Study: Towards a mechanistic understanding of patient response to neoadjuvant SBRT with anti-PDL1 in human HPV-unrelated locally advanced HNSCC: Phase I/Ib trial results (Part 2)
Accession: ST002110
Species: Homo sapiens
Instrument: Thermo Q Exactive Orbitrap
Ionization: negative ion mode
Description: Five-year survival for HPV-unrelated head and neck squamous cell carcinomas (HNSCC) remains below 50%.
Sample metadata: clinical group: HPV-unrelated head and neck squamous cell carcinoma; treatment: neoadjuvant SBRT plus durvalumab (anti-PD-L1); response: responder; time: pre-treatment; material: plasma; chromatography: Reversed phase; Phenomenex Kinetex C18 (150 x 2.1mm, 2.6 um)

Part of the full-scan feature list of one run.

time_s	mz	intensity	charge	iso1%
86	68.994	5.3e3	-	-
86	109.998	5.3e3	-	-
86	111.038	5.2e3	-	-
86	158.938	5.0e3	-	-
86	171.076	4.6e3	-	-
87	255.087	5.5e3	-	-
88	145.051	1.7e4	-	-
88	152.885	5.1e3	-	-
88	298.807	1.0e5	-	-
88	117.018	2.8e4	-	-
88	91.930	1.4e4	-	-
88	106.927	1.2e4	-	-
88	222.955	8.8e3	-	-
88	165.836	8.6e3	-	-
88	89.924	7.4e3	-	-
88	107.925	6.7e3	-	-
88	144.044	6.2e3	-	-
88	115.002	6.2e3	-	-
89	130.050	1.0e4	-	-
89	163.039	6.1e3	-	-
89	171.040	5.4e3	-	-
89	196.905	5.1e3	-	-
89	121.941	4.9e3	-	-
89	257.925	4.8e3	-	-
89	165.055	3.9e4	-	-
89	172.957	2.3e4	-	-
89	163.839	1.0e4	-	-
89	243.909	9.5e3	-	-
89	91.054	9.0e3	-	-
89	134.046	5.1e3	-	-
89	162.018	5.1e3	-	-
90	224.938	6.0e3	-	-
90	102.063	5.2e3	-	-
90	199.097	5.0e3	-	-
90	147.019	4.5e3	-	-
90	134.024	4.4e3	-	-
91	176.983	5.2e3	-	-
91	140.985	4.5e4	-	-
91	131.035	1.2e4	-	-
91	146.937	7.8e3	-	-
